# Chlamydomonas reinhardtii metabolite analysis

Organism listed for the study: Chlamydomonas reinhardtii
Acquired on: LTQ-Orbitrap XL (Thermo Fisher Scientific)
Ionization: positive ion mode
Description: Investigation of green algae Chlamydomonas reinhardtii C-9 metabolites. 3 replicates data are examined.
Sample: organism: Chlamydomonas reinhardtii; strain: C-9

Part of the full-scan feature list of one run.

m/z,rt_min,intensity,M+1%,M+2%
415.1975,5.75,2.2e5,-,-
1118.7229,5.85,8.2e5,-,-
672.4165,5.90,3.0e6,34,7
655.3899,5.90,1.8e6,35,7
677.3719,5.90,1.5e6,36,7
637.3793,5.90,6.6e5,36,7
475.3265,5.90,4.3e5,23,-
493.3370,5.90,3.8e5,-,-
1137.6061,5.90,3.5e5,119,-
347.1719,5.90,3.0e5,30,-
1326.7996,5.90,2.6e5,65,25
331.2841,5.90,2.1e5,17,-
540.9464,5.99,1.2e6,50,-
653.3744,5.99,4.4e5,31,-
381.6346,5.99,3.4e5,36,-
670.4009,6.04,5.7e5,34,-
502.3009,6.04,3.6e5,24,-
290.0746,6.04,3.5e5,9,43
675.3561,6.04,3.2e5,28,-
189.9798,6.09,4.6e5,7,39
668.3852,6.19,3.8e5,32,-
673.3405,6.19,2.0e5,34,-
171.1492,6.24,1.3e6,-,-
456.6832,6.24,5.6e5,59,-
464.6807,6.34,1.2e6,56,-
928.3547,6.34,7.2e5,51,15
171.1492,6.38,1.4e6,-,-
480.6668,6.44,1.3e6,48,-
408.2590,6.44,3.6e5,16,-
960.3268,6.44,2.6e5,52,9
489.6721,6.48,2.2e5,55,-
164.0916,6.53,1.6e7,-,-
1120.3301,6.53,1.5e6,177,-
390.2485,6.53,8.4e5,20,-
1679.9912,6.57,8.3e5,201,-
164.0874,6.65,5.7e5,11,-
183.0652,6.69,5.3e5,15,-
175.0764,6.69,5.2e5,-,-
164.0968,6.69,4.4e5,9,30
264.6074,6.69,3.8e5,23,-
164.0916,6.73,9.0e7,7,1
481.6747,6.73,1.7e6,50,-
962.3425,6.73,5.1e5,48,15
821.4057,6.73,3.6e5,91,-
165.0889,6.73,2.9e5,-,-
191.0513,6.73,2.2e5,12,-
942.3339,6.73,2.0e5,46,-
164.0951,6.78,6.6e5,6,104
164.0855,6.78,3.4e5,19,-
216.0437,6.82,1.3e6,8,5
199.1805,6.82,2.7e5,-,-
164.0917,6.86,2.5e7,-,-
171.1491,6.95,2.5e6,-,-
205.0641,6.95,7.9e5,8,4
169.0529,7.05,3.3e5,-,-
914.3391,7.16,2.5e5,50,16
171.1492,7.21,2.4e6,10,-
457.6729,7.21,4.4e5,50,-
473.6589,7.21,3.1e5,56,-
310.1495,7.25,4.7e5,12,-
332.1314,7.25,3.8e5,12,-
488.6642,7.25,2.5e5,52,-
355.2074,7.25,2.0e5,12,-
392.2640,7.30,7.4e5,20,-
175.0899,7.30,2.7e5,-,-
380.0320,7.34,2.3e6,16,-
1101.6960,7.34,2.1e6,70,23
379.0383,7.34,1.2e6,6,30
1146.7540,7.34,5.0e5,-,-
187.1263,7.39,6.1e5,8,-
179.0637,7.39,2.6e5,-,-
1202.7806,7.39,2.2e5,75,27
1188.7648,7.43,2.5e5,65,26
216.0437,7.58,1.5e6,6,4
474.6667,7.63,1.0e6,45,-
298.0967,7.63,8.2e5,10,4
159.0277,7.68,7.0e5,-,-
245.0767,7.73,1.4e6,9,-
273.0842,7.83,6.4e6,11,-
745.3193,7.83,3.3e5,41,10
159.0277,7.88,7.0e5,4,-
245.1859,8.03,2.5e5,10,-
282.1196,8.03,2.1e5,14,-
180.1019,8.03,2.0e5,-,-
377.1454,8.12,4.9e5,16,-
261.0902,8.12,2.7e5,10,-
153.0406,8.17,2.4e7,2,-
154.0377,8.17,3.3e5,-,-
631.1228,8.17,2.7e5,23,-
153.0406,8.20,2.0e7,-,-
553.2610,8.24,2.5e5,82,-
217.1546,8.29,4.1e5,8,-
411.6673,8.32,2.1e7,52,-
822.3279,8.32,5.2e6,48,10
1118.7229,8.32,6.1e5,-,-
822.8294,8.32,5.2e5,17,-
298.1145,8.39,5.4e5,10,-
312.1301,8.42,6.2e5,11,-
413.1716,8.42,3.7e5,-,-
159.0513,8.42,3.0e5,-,-
